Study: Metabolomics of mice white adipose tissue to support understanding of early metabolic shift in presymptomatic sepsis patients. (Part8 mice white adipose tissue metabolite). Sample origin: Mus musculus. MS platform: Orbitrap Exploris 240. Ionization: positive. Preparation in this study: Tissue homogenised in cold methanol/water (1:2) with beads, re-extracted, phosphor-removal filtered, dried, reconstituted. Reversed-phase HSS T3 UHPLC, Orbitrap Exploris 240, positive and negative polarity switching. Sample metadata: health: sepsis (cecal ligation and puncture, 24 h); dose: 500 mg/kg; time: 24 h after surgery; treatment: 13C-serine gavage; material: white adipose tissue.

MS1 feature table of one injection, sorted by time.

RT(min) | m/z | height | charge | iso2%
7.22 | 130.963 | 1.4e5 | - | -
7.22 | 181.122 | 1.3e5 | - | -
7.22 | 139.112 | 1.1e5 | - | -
7.22 | 283.175 | 9.7e4 | - | -
7.22 | 121.101 | 9.5e4 | - | -
7.22 | 820.440 | 9.3e4 | - | -
7.22 | 141.102 | 8.5e4 | - | -
7.22 | 263.889 | 8.4e4 | - | -
7.22 | 88.021 | 7.4e4 | - | -
7.23 | 776.204 | 5.2e5 | - | -
7.23 | 776.403 | 3.9e5 | 1 | -
7.23 | 775.803 | 3.7e5 | 1 | -
7.23 | 776.605 | 3.6e5 | 1 | -
7.23 | 101.060 | 2.7e5 | - | -
7.23 | 782.714 | 2.2e5 | - | -
7.23 | 782.612 | 2.1e5 | - | -
7.23 | 235.154 | 1.4e5 | - | -
7.23 | 869.459 | 1.3e5 | - | -
7.23 | 184.133 | 1.1e5 | - | -
7.23 | 233.175 | 1.1e5 | - | -
7.23 | 279.102 | 8.0e4 | - | -
7.23 | 101.096 | 7.5e4 | - | -
7.25 | 103.039 | 9.1e5 | - | -
7.25 | 199.094 | 7.6e5 | - | -
7.25 | 969.752 | 4.7e5 | 2 | -
7.25 | 776.004 | 4.5e5 | 1 | -
7.25 | 969.501 | 4.3e5 | 2 | -
7.25 | 127.015 | 3.9e5 | - | -
7.25 | 121.049 | 3.9e5 | - | -
7.25 | 865.449 | 3.1e5 | 2 | -
7.25 | 865.700 | 2.4e5 | - | -
7.25 | 131.107 | 1.6e5 | - | -
7.25 | 295.212 | 7.9e4 | - | -
7.25 | 287.222 | 7.4e4 | - | -
7.26 | 805.150 | 2.1e5 | - | -
7.26 | 333.300 | 7.8e4 | - | -
7.26 | 131.961 | 7.8e4 | - | -
7.27 | 797.416 | 7.8e5 | - | -
7.27 | 633.538 | 7.0e5 | - | -
7.27 | 797.166 | 5.6e5 | 2 | -
7.27 | 392.255 | 5.0e5 | - | -
7.27 | 613.429 | 4.7e5 | - | -
7.27 | 336.165 | 4.4e5 | - | -
7.27 | 633.939 | 3.6e5 | - | -
7.27 | 796.914 | 3.5e5 | - | -
7.27 | 633.337 | 2.9e5 | - | -
7.27 | 284.295 | 7.2e4 | - | -
7.28 | 88.022 | 6.4e5 | - | -
7.28 | 179.107 | 4.9e5 | - | -
7.28 | 181.071 | 3.9e5 | - | -
7.28 | 133.101 | 3.9e5 | - | -
7.28 | 163.061 | 3.4e5 | - | -
7.28 | 770.268 | 3.3e5 | - | -
7.28 | 93.070 | 2.6e5 | - | -
7.28 | 898.646 | 2.4e5 | - | -
7.28 | 898.479 | 2.2e5 | - | -
7.28 | 142.123 | 2.0e5 | - | -
7.28 | 193.122 | 1.3e5 | - | -
7.28 | 183.138 | 1.2e5 | - | -
7.29 | 189.112 | 7.2e5 | - | -
7.29 | 203.128 | 7.0e5 | - | -
7.29 | 171.102 | 6.3e5 | - | -
7.29 | 202.144 | 3.4e5 | - | -
7.29 | 123.117 | 3.2e5 | - | -
7.29 | 740.676 | 2.9e5 | - | -
7.29 | 740.423 | 2.8e5 | - | -
7.30 | 842.051 | 5.7e5 | - | -
7.31 | 772.830 | 3.2e5 | - | -
7.31 | 195.138 | 2.6e5 | - | -
7.32 | 173.117 | 5.1e5 | - | -
7.32 | 83.086 | 3.8e5 | - | -
7.32 | 771.236 | 3.6e5 | - | -
7.32 | 732.823 | 2.1e5 | - | -
7.33 | 195.099 | 3.9e5 | - | -
7.33 | 109.101 | 3.7e5 | - | -
7.33 | 771.601 | 2.9e5 | - | -
7.33 | 358.270 | 2.4e5 | - | -
7.36 | 129.091 | 6.7e5 | - | -
7.38 | 177.127 | 6.9e5 | - | -
7.38 | 186.149 | 4.0e5 | - | -
7.38 | 811.711 | 3.8e5 | - | -
7.39 | 758.304 | 4.7e5 | - | -
7.40 | 820.193 | 6.4e5 | - | -
7.40 | 201.148 | 6.1e5 | - | -
7.40 | 165.127 | 5.3e5 | - | -
7.40 | 925.839 | 5.0e5 | - | -
7.40 | 85.065 | 4.0e5 | - | -
7.40 | 764.403 | 3.8e5 | - | -
7.40 | 199.180 | 2.4e5 | - | -
7.41 | 819.943 | 7.6e5 | - | -
7.41 | 119.085 | 6.6e5 | - | -
7.41 | 850.338 | 6.6e5 | - | -
7.41 | 849.893 | 5.6e5 | - | -
7.41 | 925.767 | 3.8e5 | - | -
7.41 | 165.091 | 2.7e5 | - | -
7.41 | 880.288 | 2.0e5 | - | -
7.42 | 709.284 | 8.9e5 | - | -
7.42 | 765.104 | 8.2e5 | - | -
7.42 | 974.510 | 7.7e5 | - | -
7.42 | 243.207 | 6.6e5 | - | -
